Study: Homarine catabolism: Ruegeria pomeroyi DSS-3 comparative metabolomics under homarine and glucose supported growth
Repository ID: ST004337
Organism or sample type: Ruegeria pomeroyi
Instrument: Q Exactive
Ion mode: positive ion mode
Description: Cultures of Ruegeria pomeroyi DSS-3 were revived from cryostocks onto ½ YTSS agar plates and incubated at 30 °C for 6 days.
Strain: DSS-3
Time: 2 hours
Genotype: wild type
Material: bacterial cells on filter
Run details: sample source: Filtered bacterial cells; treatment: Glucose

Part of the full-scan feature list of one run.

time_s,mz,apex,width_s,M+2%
92,177.0546,2.2e5,18,-
92,223.0964,2.1e5,14,-
92,362.2331,7.4e4,6,-
92,318.1549,6.1e4,18,-
92,265.1797,5.9e4,8,-
92,176.1394,5.7e4,14,-
92,496.2932,5.4e4,10,-
92,486.2535,5.0e4,15,-
93,158.1539,2.0e5,14,-
93,290.1597,1.7e5,17,-
93,101.0601,9.6e4,16,-
93,310.2307,9.3e4,17,-
93,213.1484,8.3e4,22,-
93,225.1485,7.9e4,14,-
93,366.2127,7.8e4,12,-
93,275.1277,7.6e4,21,-
93,264.1805,7.5e4,15,-
93,319.1904,7.4e4,18,-
93,468.2435,7.0e4,20,-
93,211.1693,6.8e4,16,-
93,279.1589,6.1e4,18,-
93,246.1700,6.1e4,15,-
93,460.3112,6.0e4,19,-
93,219.1380,5.6e4,12,-
94,354.2487,2.1e5,23,-
94,109.1015,1.1e5,18,-
94,452.2126,8.3e4,15,-
94,235.1693,8.0e4,14,-
94,442.2282,7.4e4,13,-
94,211.1329,7.4e4,16,-
94,121.1014,6.7e4,20,-
94,379.2078,6.6e4,8,-
94,111.0808,6.3e4,10,-
94,213.1848,5.6e4,11,-
94,219.1744,5.6e4,17,-
95,289.2008,1.4e5,19,-
95,266.1961,9.2e4,13,-
95,313.1433,7.7e4,22,-
95,107.0859,6.4e4,17,-
95,185.1173,5.0e4,7,-
96,396.2230,1.7e5,18,-
96,310.2220,1.5e5,18,-
96,276.1441,1.4e5,12,-
96,241.1798,1.0e5,17,-
96,259.1475,8.6e4,12,-
96,414.2694,6.8e4,17,-
96,199.1693,6.1e4,13,-
96,150.0267,5.7e4,11,-
96,119.0687,5.3e4,28,-
96,119.0858,5.1e4,13,-
97,294.1911,1.8e5,13,-
97,229.1070,1.8e5,18,-
97,163.0754,1.4e5,15,-
97,346.2222,1.3e5,19,-
97,305.1593,1.2e5,10,-
97,181.1223,1.0e5,15,-
97,363.2127,9.4e4,12,-
97,354.2122,9.2e4,12,-
97,123.1170,8.4e4,19,-
97,310.1859,7.6e4,21,-
97,97.0653,7.4e4,20,-
97,241.1070,6.4e4,14,-
97,400.2545,6.3e4,15,-
97,263.1276,5.9e4,23,-
97,304.1754,5.9e4,12,-
97,233.1745,4.8e4,9,-
97,346.1859,4.8e4,17,-
97,488.3067,4.5e4,12,-
97,334.1494,4.4e4,14,-
97,327.1414,1.8e5,10,-
97,222.1432,1.5e5,14,-
97,296.2066,1.4e5,17,-
97,115.0756,1.1e5,23,-
97,234.1336,1.1e5,10,-
97,209.1536,1.0e5,15,-
97,239.1278,9.7e4,16,-
97,394.2079,8.9e4,9,-
97,230.2115,8.8e4,17,-
97,335.1813,8.2e4,7,-
97,214.1801,7.8e4,18,-
97,291.1437,7.2e4,16,-
97,191.0915,7.1e4,8,-
97,430.3008,7.0e4,16,-
97,207.1591,6.9e4,11,-
97,416.2851,6.7e4,15,-
97,370.2803,6.5e4,18,-
97,292.1904,6.1e4,4,-
97,251.1639,6.1e4,11,-
97,172.1696,5.9e4,12,-
97,192.1383,5.3e4,18,-
97,484.2388,4.8e4,17,-
97,412.1814,4.8e4,8,-
97,139.1117,4.4e4,11,-
97,139.1230,4.1e4,37,-
97,259.1692,3.8e4,9,-
97,85.0654,3.7e4,12,-
98,370.2074,2.1e5,11,-
98,400.2902,1.6e5,17,-
98,312.1654,1.4e5,13,-
98,173.0810,1.3e5,7,-
